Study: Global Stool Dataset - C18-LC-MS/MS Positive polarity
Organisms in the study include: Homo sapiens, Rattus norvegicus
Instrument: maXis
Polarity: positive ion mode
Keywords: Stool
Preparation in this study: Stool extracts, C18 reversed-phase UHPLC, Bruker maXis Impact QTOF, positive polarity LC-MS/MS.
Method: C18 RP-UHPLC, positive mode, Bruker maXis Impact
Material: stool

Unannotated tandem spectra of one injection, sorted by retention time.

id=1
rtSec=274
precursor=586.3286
| mz | Abund |
| ---: | ---: |
| 215.1382 | 999 |
| 243.1343 | 841 |
| 136.0747 | 759 |
| 197.1274 | 616 |
| 233.1482 | 605 |
| 169.0970 | 536 |
| 342.2013 | 523 |
| 538.3146 | 460 |
| 120.0811 | 440 |
| 180.0995 | 412 |

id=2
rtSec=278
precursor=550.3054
| mz | Abund |
| ---: | ---: |
| 180.1014 | 999 |
| 159.0904 | 348 |
| 303.1668 | 282 |
| 248.1434 | 209 |
| 120.0808 | 191 |
| 156.0774 | 160 |
| 181.1043 | 137 |
| 124.0757 | 118 |
| 163.0413 | 118 |
| 352.2002 | 115 |

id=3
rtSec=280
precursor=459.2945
| mz | Abund |
| ---: | ---: |
| 180.1012 | 999 |
| 335.2186 | 400 |
| 336.2210 | 192 |
| 303.1701 | 173 |
| 124.0758 | 165 |
| 120.0799 | 148 |
| 459.2982 | 147 |
| 166.0865 | 135 |
| 290.0959 | 127 |
| 181.1035 | 121 |

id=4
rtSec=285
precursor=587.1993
| mz | Abund |
| ---: | ---: |
| 194.0271 | 999 |
| 180.1008 | 201 |
| 195.0306 | 125 |
| 326.2018 | 109 |
| 133.0872 | 109 |
| 238.1087 | 103 |
| 229.1537 | 84 |
| 129.1028 | 82 |
| 196.0209 | 82 |
| 120.0814 | 81 |

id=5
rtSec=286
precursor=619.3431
| mz | Abund |
| ---: | ---: |
| 540.0067 | 999 |
| 415.2524 | 390 |
| 185.0931 | 373 |
| 477.9894 | 358 |
| 558.0148 | 340 |
| 167.0815 | 327 |
| 284.1608 | 289 |
| 455.9881 | 285 |
| 157.0959 | 266 |
| 393.9716 | 264 |

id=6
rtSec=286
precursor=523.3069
| mz | Abund |
| ---: | ---: |
| 523.3081 | 999 |
| 180.1023 | 398 |
| 303.1678 | 216 |
| 215.1399 | 98 |
| 124.0744 | 90 |
| 166.0855 | 89 |
| 216.0993 | 70 |
| 199.1246 | 66 |
| 132.1051 | 64 |
| 182.0842 | 63 |

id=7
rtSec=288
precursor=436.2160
| mz | Abund |
| ---: | ---: |
| 297.1835 | 999 |
| 279.1739 | 534 |
| 180.1010 | 301 |
| 298.1873 | 297 |
| 315.1947 | 217 |
| 309.0822 | 154 |
| 147.0799 | 153 |
| 181.1017 | 151 |
| 157.0657 | 146 |
| 161.1325 | 145 |

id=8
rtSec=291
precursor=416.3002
| mz | Abund |
| ---: | ---: |
| 293.1499 | 999 |
| 220.1323 | 775 |
| 416.3002 | 707 |
| 180.1011 | 610 |
| 206.1172 | 594 |
| 232.1323 | 370 |
| 249.1579 | 339 |
| 194.1153 | 254 |
| 221.1328 | 250 |
| 166.0858 | 229 |

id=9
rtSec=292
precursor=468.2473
| mz | Abund |
| ---: | ---: |
| 344.1722 | 999 |
| 343.1647 | 299 |
| 285.1597 | 222 |
| 345.1746 | 168 |
| 468.2468 | 90 |
| 180.1026 | 67 |
| 286.1619 | 67 |
| 271.1458 | 57 |
| 466.2902 | 53 |
| 225.1389 | 45 |

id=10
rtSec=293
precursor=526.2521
| mz | Abund |
| ---: | ---: |
| 294.1598 | 999 |
| 180.1030 | 292 |
| 295.1609 | 266 |
| 170.0961 | 209 |
| 212.1071 | 181 |
| 526.2504 | 179 |
| 110.0673 | 175 |
| 229.1512 | 131 |
| 336.1606 | 100 |
| 115.0883 | 93 |

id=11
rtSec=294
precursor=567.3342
| mz | Abund |
| ---: | ---: |
| 567.3347 | 999 |
| 180.1009 | 148 |
| 110.0714 | 135 |
| 565.3702 | 107 |
| 129.1066 | 92 |
| 240.1328 | 91 |
| 173.1257 | 73 |
| 136.0738 | 65 |
| 245.1151 | 64 |
| 163.0371 | 58 |

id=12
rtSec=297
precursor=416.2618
| mz | Abund |
| ---: | ---: |
| 188.0708 | 999 |
| 289.1169 | 989 |
| 297.1674 | 963 |
| 294.1127 | 946 |
| 195.1378 | 844 |
| 107.0493 | 727 |
| 416.2640 | 632 |
| 124.0735 | 586 |
| 180.1024 | 572 |
| 130.0653 | 548 |

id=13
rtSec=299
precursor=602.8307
| mz | Abund |
| ---: | ---: |
| 359.1622 | 999 |
| 343.1653 | 890 |
| 120.0805 | 527 |
| 180.1015 | 522 |
| 166.0847 | 479 |
| 133.0863 | 440 |
| 273.1207 | 388 |
| 129.1030 | 370 |
| 141.1012 | 360 |
| 197.1302 | 349 |

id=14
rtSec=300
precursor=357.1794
| mz | Abund |
| ---: | ---: |
| 120.0806 | 999 |
| 96.0440 | 667 |
| 146.0594 | 657 |
| 357.1773 | 436 |
| 166.0850 | 363 |
| 103.0543 | 206 |
| 216.1391 | 202 |
| 97.0466 | 172 |
| 174.0916 | 155 |
| 344.1654 | 154 |

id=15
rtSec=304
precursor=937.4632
| mz | Abund |
| ---: | ---: |
| 836.9148 | 999 |
| 836.4165 | 597 |
| 294.1795 | 321 |
| 215.1389 | 302 |
| 136.0741 | 297 |
| 234.1461 | 265 |
| 584.3149 | 257 |
| 197.1293 | 250 |
| 728.8512 | 248 |
| 130.0855 | 242 |

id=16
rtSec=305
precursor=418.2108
| mz | Abund |
| ---: | ---: |
| 294.1357 | 999 |
| 295.1389 | 240 |
| 416.3019 | 123 |
| 235.1222 | 102 |
| 120.0809 | 67 |
| 188.0706 | 63 |
| 418.2131 | 54 |
| 109.1022 | 43 |
| 191.1815 | 42 |

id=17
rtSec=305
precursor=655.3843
| mz | Abund |
| ---: | ---: |
| 655.3862 | 999 |
| 180.1007 | 102 |
| 129.0997 | 51 |
| 166.0843 | 50 |
| 303.1660 | 46 |
| 213.0896 | 42 |
| 261.1194 | 41 |
| 137.0194 | 40 |
| 120.0824 | 39 |
| 203.1028 | 38 |

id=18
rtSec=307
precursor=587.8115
| mz | Abund |
| ---: | ---: |
| 215.1387 | 999 |
| 229.1551 | 417 |
| 245.1286 | 350 |
| 217.1346 | 344 |
| 201.1222 | 283 |
| 216.1397 | 225 |
| 169.1355 | 200 |
| 129.1015 | 191 |
| 358.2111 | 165 |
| 246.1329 | 143 |

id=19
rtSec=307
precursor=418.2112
| mz | Abund |
| ---: | ---: |
| 294.1353 | 999 |
| 416.2951 | 234 |
| 295.1393 | 214 |
| 249.1420 | 142 |
| 235.1207 | 114 |
| 206.0860 | 111 |
| 228.1012 | 102 |
| 107.0479 | 99 |
| 166.0834 | 99 |
| 181.0961 | 95 |

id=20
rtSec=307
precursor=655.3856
| mz | Abund |
| ---: | ---: |
| 655.3868 | 999 |
| 343.1652 | 533 |
| 180.1006 | 378 |
| 344.1662 | 248 |
| 133.0957 | 188 |
| 534.1965 | 179 |
| 166.0833 | 167 |
| 198.1209 | 150 |
| 653.3110 | 148 |
| 201.1208 | 138 |

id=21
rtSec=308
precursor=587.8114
| mz | Abund |
| ---: | ---: |
| 215.1375 | 999 |
| 229.1530 | 765 |
| 245.1282 | 482 |
| 217.1356 | 468 |
| 358.2090 | 401 |
| 201.1216 | 378 |
| 120.0781 | 377 |
| 244.1315 | 305 |
| 271.1091 | 273 |
| 180.1030 | 267 |

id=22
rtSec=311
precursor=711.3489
| mz | Abund |
| ---: | ---: |
| 148.1109 | 999 |
| 149.1156 | 266 |
| 289.1563 | 170 |
| 180.1028 | 168 |
| 343.1646 | 139 |
| 303.1691 | 136 |
| 201.1247 | 135 |
| 163.0370 | 108 |
| 133.0896 | 105 |
| 120.0819 | 102 |

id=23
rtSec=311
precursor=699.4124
| mz | Abund |
| ---: | ---: |
| 699.4110 | 999 |
| 303.1681 | 126 |
| 180.0986 | 89 |
| 159.0892 | 78 |
| 343.1641 | 77 |
| 129.1005 | 64 |
| 498.2052 | 58 |
| 301.1582 | 57 |
| 227.1059 | 55 |
| 579.2596 | 53 |

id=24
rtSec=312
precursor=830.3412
| mz | Abund |
| ---: | ---: |
| 303.1694 | 999 |
| 180.1015 | 819 |
| 528.1769 | 142 |
| 403.0955 | 92 |
| 120.0807 | 89 |
| 304.1720 | 85 |
| 181.1047 | 72 |
| 529.1845 | 65 |
| 530.2608 | 62 |
| 124.0759 | 61 |

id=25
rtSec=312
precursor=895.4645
| mz | Abund |
| ---: | ---: |
| 187.1074 | 999 |
| 303.1728 | 384 |
| 357.1781 | 282 |
| 138.0653 | 280 |
| 110.0737 | 277 |
| 298.1368 | 258 |
| 180.1004 | 242 |
| 215.1399 | 182 |
| 130.0864 | 178 |
| 188.1113 | 178 |

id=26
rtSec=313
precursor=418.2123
| mz | Abund |
| ---: | ---: |
| 294.1355 | 999 |
| 295.1378 | 244 |
| 180.1007 | 190 |
| 166.0844 | 97 |
| 124.0749 | 90 |
| 403.0966 | 84 |
| 120.0794 | 81 |
| 279.1085 | 75 |
| 138.0606 | 63 |
| 416.3493 | 62 |

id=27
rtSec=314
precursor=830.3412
| mz | Abund |
| ---: | ---: |
| 180.1007 | 999 |
| 303.1696 | 886 |
| 528.1777 | 210 |
| 304.1729 | 202 |
| 181.1047 | 152 |
| 403.0928 | 115 |
| 124.0743 | 101 |
| 343.1618 | 90 |
| 470.2062 | 83 |
| 373.2408 | 79 |

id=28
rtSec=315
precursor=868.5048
| mz | Abund |
| ---: | ---: |
| 868.5034 | 999 |
| 347.1422 | 25 |
| 437.1755 | 24 |
| 180.1003 | 24 |
| 303.1738 | 22 |
| 440.1785 | 17 |
| 438.1771 | 16 |
| 145.0647 | 15 |
| 185.0917 | 15 |
| 439.1759 | 15 |

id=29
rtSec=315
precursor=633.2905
| mz | Abund |
| ---: | ---: |
| 508.2088 | 999 |
| 509.2114 | 752 |
| 633.2930 | 288 |
| 450.2012 | 282 |
| 436.1801 | 208 |
| 465.2206 | 197 |
| 510.2185 | 193 |
| 227.1140 | 145 |
| 133.0840 | 144 |
| 201.1223 | 140 |

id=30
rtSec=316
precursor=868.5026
| mz | Abund |
| ---: | ---: |
| 868.5042 | 999 |
| 303.1667 | 43 |
| 180.1011 | 26 |
| 865.4299 | 26 |
| 277.0960 | 23 |
| 166.0824 | 22 |
| 230.1142 | 22 |
| 281.1190 | 21 |
| 243.1431 | 21 |
| 400.1910 | 20 |

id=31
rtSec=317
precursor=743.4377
| mz | Abund |
| ---: | ---: |
| 743.4395 | 999 |
| 358.1967 | 190 |
| 227.0990 | 148 |
| 171.1139 | 147 |
| 270.1811 | 137 |
| 166.0822 | 123 |
| 303.1688 | 117 |
| 217.1435 | 111 |
| 523.7324 | 99 |
| 476.1830 | 94 |

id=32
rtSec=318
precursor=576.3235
| mz | Abund |
| ---: | ---: |
| 229.1174 | 999 |
| 143.1181 | 975 |
| 300.1537 | 610 |
| 171.1134 | 559 |
| 248.1550 | 363 |
| 169.0969 | 275 |
| 147.1122 | 272 |
| 544.3459 | 272 |
| 345.2119 | 257 |
| 572.3051 | 248 |

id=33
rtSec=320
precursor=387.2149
| mz | Abund |
| ---: | ---: |
| 124.0751 | 999 |
| 126.0916 | 507 |
| 343.1627 | 441 |
| 125.0817 | 419 |
| 180.1005 | 385 |
| 382.1432 | 326 |
| 380.1651 | 259 |
| 282.1350 | 244 |
| 337.1518 | 239 |
| 182.0940 | 236 |

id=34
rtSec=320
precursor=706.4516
| mz | Abund |
| ---: | ---: |
| 706.4526 | 999 |
| 180.1019 | 312 |
| 166.0825 | 179 |
| 343.1644 | 154 |
| 213.0865 | 145 |
| 243.1293 | 128 |
| 300.1347 | 121 |
| 303.1691 | 111 |
| 201.1196 | 107 |
| 304.1721 | 103 |

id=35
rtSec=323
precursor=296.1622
| mz | Abund |
| ---: | ---: |
| 285.1593 | 999 |
| 124.0756 | 978 |
| 211.1225 | 875 |
| 110.0601 | 819 |
| 164.0703 | 780 |
| 136.0753 | 619 |
| 225.1377 | 425 |
| 125.0826 | 424 |
| 212.1286 | 359 |
| 283.1432 | 346 |

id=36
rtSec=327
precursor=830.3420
| mz | Abund |
| ---: | ---: |
| 180.1016 | 999 |
| 303.1696 | 844 |
| 403.0948 | 149 |
| 304.1733 | 135 |
| 181.1048 | 133 |
| 528.1776 | 110 |

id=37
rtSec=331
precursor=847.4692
| mz | Abund |
| ---: | ---: |
| 591.3218 | 999 |
| 120.0803 | 549 |
| 619.3189 | 499 |
| 229.1540 | 486 |
| 847.4689 | 444 |
| 180.1012 | 363 |
| 343.1608 | 315 |
| 212.1051 | 249 |
| 472.2513 | 247 |
| 297.1908 | 245 |

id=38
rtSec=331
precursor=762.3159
| mz | Abund |
| ---: | ---: |
| 762.3139 | 999 |
| 514.1617 | 634 |
| 515.1677 | 511 |
| 347.0738 | 421 |
| 303.1764 | 329 |
| 299.1407 | 296 |
| 215.1392 | 271 |
| 300.1519 | 259 |
| 472.1566 | 242 |
| 638.2332 | 240 |

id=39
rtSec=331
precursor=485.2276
| mz | Abund |
| ---: | ---: |
| 360.1447 | 999 |
| 468.3083 | 337 |
| 180.1021 | 269 |
| 166.0864 | 226 |
| 343.1618 | 204 |
| 361.1450 | 179 |
| 342.1339 | 140 |
| 167.0866 | 129 |
| 324.1240 | 100 |
| 262.1169 | 93 |

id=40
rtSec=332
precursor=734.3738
| mz | Abund |
| ---: | ---: |
| 307.1298 | 999 |
| 303.1692 | 977 |
| 180.1018 | 962 |
| 308.1319 | 300 |
| 166.0877 | 243 |
| 343.1667 | 238 |
| 734.3641 | 223 |
| 432.2119 | 180 |
| 124.0742 | 171 |
| 227.1749 | 160 |

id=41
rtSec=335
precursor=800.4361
| mz | Abund |
| ---: | ---: |
| 217.1184 | 999 |
| 180.1018 | 345 |
| 343.1645 | 294 |
| 218.1183 | 239 |
| 300.1520 | 234 |
| 470.2624 | 208 |
| 471.2682 | 201 |
| 359.2115 | 199 |
| 373.2698 | 187 |
| 198.1293 | 176 |

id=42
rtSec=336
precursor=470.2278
| mz | Abund |
| ---: | ---: |
| 345.1436 | 999 |
| 346.1451 | 259 |
| 347.1028 | 204 |
| 166.0854 | 120 |
| 180.1007 | 87 |
| 348.1082 | 69 |
| 343.1633 | 67 |
| 347.1498 | 49 |
| 124.0772 | 42 |

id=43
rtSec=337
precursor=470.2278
| mz | Abund |
| ---: | ---: |
| 347.1054 | 999 |
| 345.1441 | 703 |
| 164.0729 | 168 |
| 166.0858 | 166 |
| 346.1454 | 146 |
| 343.1656 | 118 |
| 348.1088 | 114 |
| 329.0941 | 89 |
| 124.0760 | 72 |
| 180.1014 | 64 |

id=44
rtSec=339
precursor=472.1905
| mz | Abund |
| ---: | ---: |
| 347.1063 | 999 |
| 345.1435 | 372 |
| 166.0855 | 194 |
| 348.1100 | 190 |
| 343.1670 | 163 |
| 164.0721 | 148 |
| 346.1431 | 146 |
| 180.1031 | 128 |
| 349.1018 | 99 |
| 124.0756 | 88 |

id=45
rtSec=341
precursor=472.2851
| mz | Abund |
| ---: | ---: |
| 345.1442 | 999 |
| 347.1045 | 522 |
| 346.1476 | 332 |
| 166.0860 | 216 |
| 343.1647 | 164 |
| 348.1107 | 157 |
| 164.0718 | 95 |
| 120.0807 | 84 |
| 180.0993 | 82 |
| 329.0950 | 80 |

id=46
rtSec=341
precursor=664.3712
| mz | Abund |
| ---: | ---: |
| 249.1237 | 999 |
| 343.1652 | 598 |
| 344.1670 | 453 |
| 521.2743 | 335 |
| 398.2031 | 323 |
| 180.1023 | 303 |
| 591.3191 | 292 |
| 315.1699 | 248 |
| 303.1690 | 230 |
| 396.1893 | 214 |

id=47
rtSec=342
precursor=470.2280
| mz | Abund |
| ---: | ---: |
| 347.1057 | 999 |
| 345.1441 | 939 |
| 346.1441 | 294 |
| 348.1084 | 226 |
| 166.0847 | 142 |
| 164.0688 | 125 |
| 180.0486 | 75 |
| 136.0746 | 75 |
| 343.1632 | 74 |
| 108.0452 | 71 |

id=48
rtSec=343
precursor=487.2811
| mz | Abund |
| ---: | ---: |
| 487.2822 | 999 |
| 166.0845 | 389 |
| 307.1885 | 246 |
| 144.1039 | 244 |
| 137.0846 | 232 |
| 163.1453 | 214 |
| 130.0894 | 212 |
| 135.1167 | 187 |
| 484.3027 | 171 |
| 343.1641 | 162 |

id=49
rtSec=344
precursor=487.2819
| mz | Abund |
| ---: | ---: |
| 487.2817 | 999 |
| 484.3013 | 398 |
| 343.1635 | 351 |
| 485.3128 | 347 |
| 144.1006 | 305 |
| 468.3074 | 305 |
| 307.1913 | 278 |
| 130.0861 | 257 |
| 205.1570 | 245 |
| 166.0873 | 227 |

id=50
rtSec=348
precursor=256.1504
| mz | Abund |
| ---: | ---: |
| 162.1113 | 999 |
| 131.0850 | 329 |
| 105.0692 | 302 |
| 91.0541 | 205 |
| 144.1010 | 204 |
| 117.0685 | 200 |
| 129.0695 | 149 |
| 145.1028 | 145 |
| 167.0837 | 142 |
| 95.0844 | 129 |

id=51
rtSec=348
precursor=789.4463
| mz | Abund |
| ---: | ---: |
| 591.3122 | 999 |
| 343.1626 | 521 |
| 592.3166 | 448 |
| 467.2339 | 209 |
| 466.2314 | 143 |
| 344.1717 | 120 |
| 301.1464 | 108 |
| 180.1031 | 98 |
| 532.2152 | 93 |
| 342.1139 | 91 |

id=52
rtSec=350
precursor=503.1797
| mz | Abund |
| ---: | ---: |
| 378.0959 | 999 |
| 379.0983 | 275 |
| 206.0774 | 137 |
| 162.1098 | 108 |
| 166.0848 | 82 |
| 343.1625 | 65 |
| 162.0874 | 65 |
| 380.0976 | 63 |
| 360.0856 | 48 |
| 124.0709 | 40 |

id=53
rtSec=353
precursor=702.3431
| mz | Abund |
| ---: | ---: |
| 577.2593 | 999 |
| 452.1770 | 520 |
| 702.3436 | 478 |
| 578.2645 | 384 |
| 454.1913 | 330 |
| 453.1814 | 307 |
| 380.1561 | 134 |
| 455.1942 | 82 |
| 303.1671 | 80 |
| 180.0992 | 78 |

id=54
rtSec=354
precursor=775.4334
| mz | Abund |
| ---: | ---: |
| 343.1603 | 999 |
| 591.3151 | 700 |
| 592.3152 | 475 |
| 284.1241 | 347 |
| 180.0990 | 258 |
| 345.1698 | 238 |
| 285.1219 | 233 |
| 468.2445 | 233 |
| 344.1642 | 222 |
| 302.1560 | 190 |

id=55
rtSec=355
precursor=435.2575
| mz | Abund |
| ---: | ---: |
| 207.1114 | 999 |
| 151.1222 | 295 |
| 208.1131 | 195 |
| 179.1159 | 125 |
| 229.1523 | 112 |
| 292.1966 | 92 |
| 166.0846 | 61 |
| 116.0704 | 59 |
| 180.0978 | 57 |
| 152.1267 | 54 |

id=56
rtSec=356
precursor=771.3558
| mz | Abund |
| ---: | ---: |
| 343.1642 | 999 |
| 284.1265 | 628 |
| 301.1519 | 362 |
| 591.3116 | 261 |
| 296.1239 | 259 |
| 344.1661 | 221 |
| 302.1509 | 197 |
| 592.3165 | 172 |
| 646.2798 | 167 |
| 467.2417 | 162 |

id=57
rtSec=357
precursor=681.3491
| mz | Abund |
| ---: | ---: |
| 266.1021 | 999 |
| 343.1643 | 841 |
| 208.0971 | 441 |
| 331.1653 | 346 |
| 192.1018 | 327 |
| 391.1866 | 272 |
| 204.1011 | 205 |
| 383.1613 | 203 |
| 267.1049 | 198 |
| 344.1690 | 184 |

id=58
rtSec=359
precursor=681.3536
| mz | Abund |
| ---: | ---: |
| 266.1045 | 999 |
| 343.1684 | 843 |
| 208.0984 | 718 |
| 192.1033 | 492 |
| 331.1681 | 429 |
| 383.1610 | 428 |
| 344.1711 | 321 |
| 468.2520 | 301 |
| 554.2564 | 296 |
| 429.1696 | 223 |

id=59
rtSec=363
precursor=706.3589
| mz | Abund |
| ---: | ---: |
| 458.2086 | 999 |
| 706.3577 | 542 |
| 459.2121 | 462 |
| 582.2806 | 142 |
| 460.2119 | 84 |
| 180.0994 | 64 |
| 591.3146 | 63 |
| 343.1607 | 62 |
| 398.1960 | 52 |
| 301.1585 | 47 |

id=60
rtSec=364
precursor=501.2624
| mz | Abund |
| ---: | ---: |
| 162.1113 | 999 |
| 166.0858 | 237 |
| 343.1646 | 188 |
| 180.1028 | 172 |
| 189.0557 | 148 |
| 237.1631 | 146 |
| 265.1669 | 126 |
| 380.3321 | 120 |
| 342.1487 | 116 |
| 111.0452 | 113 |

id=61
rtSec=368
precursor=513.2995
| mz | Abund |
| ---: | ---: |
| 513.3000 | 999 |
| 144.1019 | 365 |
| 310.1833 | 216 |
| 333.2065 | 186 |
| 130.0859 | 163 |
| 204.1239 | 151 |
| 133.0884 | 114 |
| 189.1658 | 92 |
| 119.0848 | 91 |
| 180.0993 | 75 |

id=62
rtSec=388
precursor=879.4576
| mz | Abund |
| ---: | ---: |
| 631.3057 | 999 |
| 879.4562 | 904 |
| 632.3103 | 358 |
| 355.2603 | 274 |
| 373.2689 | 173 |
| 633.3162 | 145 |
| 508.2383 | 117 |
| 453.2271 | 114 |
| 133.0841 | 72 |
| 166.0838 | 67 |

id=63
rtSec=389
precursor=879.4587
| mz | Abund |
| ---: | ---: |
| 631.3055 | 999 |
| 879.4581 | 997 |
| 632.3116 | 359 |
| 355.2584 | 244 |
| 133.0865 | 205 |
| 373.2717 | 173 |
| 166.0870 | 170 |
| 221.1391 | 166 |
| 177.1105 | 163 |
| 146.0926 | 138 |

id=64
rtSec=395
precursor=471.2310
| mz | Abund |
| ---: | ---: |
| 309.2516 | 999 |
| 355.2563 | 802 |
| 337.2456 | 456 |
| 310.2544 | 278 |
| 215.1745 | 254 |
| 356.2592 | 221 |
| 201.1598 | 196 |
| 245.1489 | 189 |
| 147.1137 | 178 |
| 199.1440 | 158 |

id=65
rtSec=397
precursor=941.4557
| mz | Abund |
| ---: | ---: |
| 355.2563 | 999 |
| 373.2659 | 760 |
| 391.2766 | 312 |
| 309.2511 | 283 |
| 356.2601 | 259 |
| 374.2695 | 185 |
| 337.2455 | 100 |
| 392.2797 | 70 |
| 310.2547 | 62 |

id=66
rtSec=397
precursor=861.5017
| mz | Abund |
| ---: | ---: |
| 373.2669 | 999 |
| 355.2558 | 881 |
| 309.2519 | 344 |
| 356.2593 | 330 |
| 391.2763 | 305 |
| 374.2696 | 278 |
| 337.2448 | 253 |
| 395.2454 | 145 |
| 591.3054 | 141 |
| 389.2635 | 122 |

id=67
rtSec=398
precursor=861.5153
| mz | Abund |
| ---: | ---: |
| 355.2632 | 999 |
| 373.2722 | 973 |
| 391.2847 | 424 |
| 356.2642 | 359 |
| 309.2556 | 358 |
| 374.2763 | 312 |
| 337.2533 | 220 |
| 395.2561 | 120 |
| 310.2605 | 117 |
| 591.3202 | 114 |

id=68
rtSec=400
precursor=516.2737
| mz | Abund |
| ---: | ---: |
| 162.1125 | 999 |
| 457.1976 | 180 |
| 313.1619 | 123 |
| 163.1153 | 90 |
| 102.0682 | 76 |
| 177.1140 | 75 |
| 133.0851 | 67 |
| 174.0712 | 57 |
| 355.1696 | 48 |
| 146.0934 | 44 |

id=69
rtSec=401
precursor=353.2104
| mz | Abund |
| ---: | ---: |
| 159.1149 | 999 |
| 145.0984 | 706 |
| 147.1137 | 460 |
| 135.1127 | 385 |
| 343.1599 | 328 |
| 133.0992 | 314 |
| 121.0978 | 314 |
| 173.1283 | 296 |
| 185.1291 | 293 |
| 177.1246 | 280 |

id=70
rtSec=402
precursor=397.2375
| mz | Abund |
| ---: | ---: |
| 395.2533 | 999 |
| 289.1532 | 380 |
| 229.1267 | 259 |
| 201.1266 | 244 |
| 343.1588 | 228 |
| 211.1408 | 226 |
| 175.1442 | 222 |
| 133.0978 | 191 |
| 290.1466 | 187 |
| 185.1332 | 178 |

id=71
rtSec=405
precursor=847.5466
| mz | Abund |
| ---: | ---: |
| 357.2827 | 999 |
| 358.2862 | 244 |
| 355.2664 | 157 |
| 339.2721 | 109 |
| 373.2764 | 76 |
| 309.2584 | 57 |
| 356.2692 | 54 |
| 215.1817 | 50 |
| 321.2616 | 49 |
| 263.2024 | 45 |

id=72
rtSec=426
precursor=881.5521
| mz | Abund |
| ---: | ---: |
| 355.2668 | 999 |
| 373.2776 | 716 |
| 357.2817 | 428 |
| 356.2701 | 225 |
| 133.0872 | 169 |
| 374.2800 | 168 |
| 177.1135 | 128 |
| 358.2854 | 93 |
| 124.0820 | 79 |
| 146.0952 | 78 |

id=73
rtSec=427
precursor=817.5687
| mz | Abund |
| ---: | ---: |
| 355.2572 | 999 |
| 373.2672 | 556 |
| 356.2602 | 229 |
| 133.0833 | 154 |
| 374.2699 | 125 |
| 177.1082 | 77 |
| 124.0782 | 73 |
| 146.0917 | 72 |
| 102.0659 | 61 |
| 337.2451 | 41 |

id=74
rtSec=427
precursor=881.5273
| mz | Abund |
| ---: | ---: |
| 355.2570 | 999 |
| 373.2670 | 679 |
| 357.2718 | 440 |
| 356.2599 | 266 |
| 133.0834 | 180 |
| 374.2699 | 148 |
| 177.1084 | 121 |
| 358.2743 | 100 |
| 102.0656 | 94 |
| 124.0778 | 76 |

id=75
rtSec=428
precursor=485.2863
| mz | Abund |
| ---: | ---: |
| 162.1100 | 999 |
| 133.0843 | 687 |
| 177.1077 | 603 |
| 124.0769 | 486 |
| 102.0654 | 380 |
| 355.2553 | 358 |
| 135.1138 | 307 |
| 111.0684 | 288 |
| 168.0984 | 242 |
| 103.0355 | 227 |

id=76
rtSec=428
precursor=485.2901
| mz | Abund |
| ---: | ---: |
| 162.1102 | 999 |
| 102.0658 | 458 |
| 133.0842 | 441 |
| 343.1650 | 325 |
| 177.1084 | 235 |
| 146.0924 | 160 |
| 269.1538 | 156 |
| 393.2030 | 151 |
| 124.0787 | 143 |
| 137.0600 | 119 |

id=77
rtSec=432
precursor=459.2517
| mz | Abund |
| ---: | ---: |
| 162.1109 | 999 |
| 400.1744 | 123 |
| 135.1122 | 103 |
| 316.1546 | 91 |
| 163.1152 | 89 |
| 171.1176 | 68 |
| 355.2556 | 62 |
| 231.1131 | 58 |
| 157.0969 | 55 |
| 161.9952 | 53 |

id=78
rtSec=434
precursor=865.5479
| mz | Abund |
| ---: | ---: |
| 357.2780 | 999 |
| 358.2811 | 312 |
| 339.2677 | 105 |
| 359.2870 | 84 |
| 418.3365 | 76 |
| 399.3254 | 74 |
| 417.3317 | 65 |
| 381.3152 | 64 |
| 400.3329 | 61 |
| 355.2619 | 57 |

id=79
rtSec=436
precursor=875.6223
| mz | Abund |
| ---: | ---: |
| 413.3044 | 999 |
| 431.3138 | 566 |
| 355.2616 | 339 |
| 373.2700 | 288 |
| 414.3073 | 262 |
| 417.3358 | 221 |
| 399.3236 | 206 |
| 432.3160 | 185 |
| 381.3151 | 180 |
| 356.2657 | 164 |

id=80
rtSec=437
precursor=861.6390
| mz | Abund |
| ---: | ---: |
| 399.3217 | 999 |
| 357.2765 | 707 |
| 355.2603 | 604 |
| 417.3320 | 568 |
| 373.2702 | 542 |
| 381.3131 | 523 |
| 413.3020 | 438 |
| 382.3164 | 269 |
| 356.2652 | 240 |
| 400.3268 | 238 |

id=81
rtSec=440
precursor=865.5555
| mz | Abund |
| ---: | ---: |
| 357.2811 | 999 |
| 358.2851 | 199 |
| 355.2664 | 115 |
| 339.2717 | 86 |
| 373.2753 | 57 |
| 475.3418 | 54 |
| 321.2580 | 42 |

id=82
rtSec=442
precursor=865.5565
| mz | Abund |
| ---: | ---: |
| 357.2813 | 999 |
| 358.2851 | 230 |
| 355.2646 | 225 |
| 373.2769 | 180 |
| 356.2704 | 99 |
| 339.2702 | 87 |
| 475.3409 | 46 |
| 374.2815 | 43 |
| 359.2875 | 42 |
| 215.1816 | 42 |

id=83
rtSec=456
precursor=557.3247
| mz | Abund |
| ---: | ---: |
| 557.3260 | 999 |
| 335.2212 | 437 |
| 144.1036 | 223 |
| 130.0846 | 217 |
| 274.1112 | 141 |
| 146.0925 | 135 |
| 233.1897 | 133 |
| 177.1118 | 128 |
| 380.2825 | 128 |
| 215.1758 | 124 |

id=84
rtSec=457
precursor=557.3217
| mz | Abund |
| ---: | ---: |
| 557.3213 | 999 |
| 335.2208 | 654 |
| 130.0864 | 519 |
| 555.2609 | 363 |
| 133.0849 | 352 |
| 102.0670 | 317 |
| 205.1925 | 274 |
| 274.1095 | 252 |
| 144.1022 | 237 |
| 95.0856 | 189 |

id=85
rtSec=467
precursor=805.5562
| mz | Abund |
| ---: | ---: |
| 413.2660 | 999 |
| 414.2690 | 273 |
| 415.2785 | 109 |

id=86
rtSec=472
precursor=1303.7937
| mz | Abund |
| ---: | ---: |
| 391.2829 | 999 |
| 373.2729 | 726 |
| 355.2621 | 278 |
| 357.2772 | 278 |
| 392.2863 | 244 |
| 374.2750 | 184 |
| 358.2788 | 97 |
| 309.2574 | 91 |
| 375.2875 | 79 |
| 155.0699 | 68 |

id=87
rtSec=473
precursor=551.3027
| mz | Abund |
| ---: | ---: |
| 551.3015 | 999 |
| 317.2107 | 167 |
| 217.1578 | 154 |
| 453.3334 | 131 |
| 189.1619 | 107 |
| 133.0859 | 105 |
| 263.1624 | 96 |
| 261.1486 | 91 |
| 415.2505 | 90 |
| 175.1450 | 89 |

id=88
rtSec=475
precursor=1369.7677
| mz | Abund |
| ---: | ---: |
| 359.2930 | 999 |
| 360.2957 | 310 |
| 341.2818 | 141 |
| 323.2721 | 70 |
| 699.5685 | 66 |
| 717.5775 | 55 |
| 342.2862 | 42 |

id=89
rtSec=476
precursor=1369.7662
| mz | Abund |
| ---: | ---: |
| 359.2938 | 999 |
| 360.2954 | 272 |
| 341.2823 | 185 |
| 323.2713 | 94 |
| 699.5658 | 65 |
| 717.5767 | 64 |

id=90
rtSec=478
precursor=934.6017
| mz | Abund |
| ---: | ---: |
| 442.3298 | 999 |
| 460.3395 | 323 |
| 133.0851 | 310 |
| 443.3338 | 274 |
| 478.3501 | 246 |
| 381.2744 | 235 |
| 177.1114 | 225 |
| 124.0805 | 161 |
| 102.0670 | 150 |
| 146.0921 | 142 |

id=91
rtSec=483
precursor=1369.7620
| mz | Abund |
| ---: | ---: |
| 359.2918 | 999 |
| 133.0848 | 251 |
| 360.2950 | 212 |
| 177.1104 | 155 |
| 341.2810 | 140 |
| 146.0924 | 128 |
| 124.0791 | 126 |
| 102.0668 | 86 |
| 323.2714 | 81 |
| 175.0950 | 66 |

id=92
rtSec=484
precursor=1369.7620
| mz | Abund |
| ---: | ---: |
| 359.2924 | 999 |
| 133.0853 | 369 |
| 177.1108 | 301 |
| 360.2952 | 252 |
| 146.0929 | 161 |
| 341.2816 | 146 |
| 124.0801 | 128 |
| 102.0662 | 96 |
| 175.0953 | 95 |
| 168.1056 | 85 |

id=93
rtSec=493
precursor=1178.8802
| mz | Abund |
| ---: | ---: |
| 357.2767 | 999 |
| 358.2796 | 242 |
| 133.0848 | 142 |
| 375.2864 | 95 |
| 177.1108 | 92 |
| 146.0921 | 61 |
| 124.0795 | 55 |
| 102.0664 | 45 |

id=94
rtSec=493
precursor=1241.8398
| mz | Abund |
| ---: | ---: |
| 357.2766 | 999 |
| 133.0850 | 370 |
| 177.1103 | 290 |
| 358.2788 | 252 |
| 146.0923 | 148 |
| 124.0796 | 146 |
| 375.2856 | 132 |
| 102.0662 | 123 |
| 221.1372 | 77 |
| 168.1055 | 75 |

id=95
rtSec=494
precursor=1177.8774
| mz | Abund |
| ---: | ---: |
| 357.2766 | 999 |
| 133.0849 | 433 |
| 358.2804 | 276 |
| 177.1109 | 254 |
| 146.0921 | 195 |
| 102.0665 | 173 |
| 124.0796 | 141 |
| 375.2869 | 107 |
| 175.0944 | 93 |
| 168.1051 | 91 |

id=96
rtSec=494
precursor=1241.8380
| mz | Abund |
| ---: | ---: |
| 357.2762 | 999 |
| 133.0851 | 723 |
| 177.1108 | 451 |
| 358.2789 | 303 |
| 146.0922 | 296 |
| 102.0668 | 271 |
| 124.0793 | 264 |
| 168.1048 | 186 |
| 175.0950 | 149 |
| 375.2876 | 145 |

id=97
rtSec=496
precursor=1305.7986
| mz | Abund |
| ---: | ---: |
| 357.2763 | 999 |
| 133.0850 | 800 |
| 177.1103 | 647 |
| 146.0919 | 383 |
| 124.0794 | 291 |
| 358.2791 | 247 |
| 102.0666 | 219 |
| 190.1189 | 177 |
| 375.2850 | 157 |
| 175.0949 | 157 |

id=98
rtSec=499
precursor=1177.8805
| mz | Abund |
| ---: | ---: |
| 357.2806 | 999 |
| 358.2819 | 804 |
| 375.2888 | 593 |
| 785.5917 | 293 |
| 786.5937 | 217 |
| 339.2670 | 183 |
| 376.2913 | 132 |
| 359.2836 | 91 |
| 767.5784 | 69 |
| 393.2978 | 55 |

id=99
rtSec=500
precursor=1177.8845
| mz | Abund |
| ---: | ---: |
| 357.2810 | 999 |
| 358.2823 | 889 |
| 375.2891 | 739 |
| 339.2671 | 314 |
| 785.5919 | 310 |
| 786.5945 | 262 |
| 376.2912 | 179 |
| 359.2834 | 126 |
| 767.5786 | 89 |
| 393.2979 | 85 |

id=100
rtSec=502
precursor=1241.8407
| mz | Abund |
| ---: | ---: |
| 357.2776 | 999 |
| 358.2805 | 252 |
| 375.2874 | 176 |
| 785.5886 | 90 |
| 339.2658 | 69 |
| 786.5901 | 52 |
| 133.0853 | 49 |
| 376.2904 | 40 |
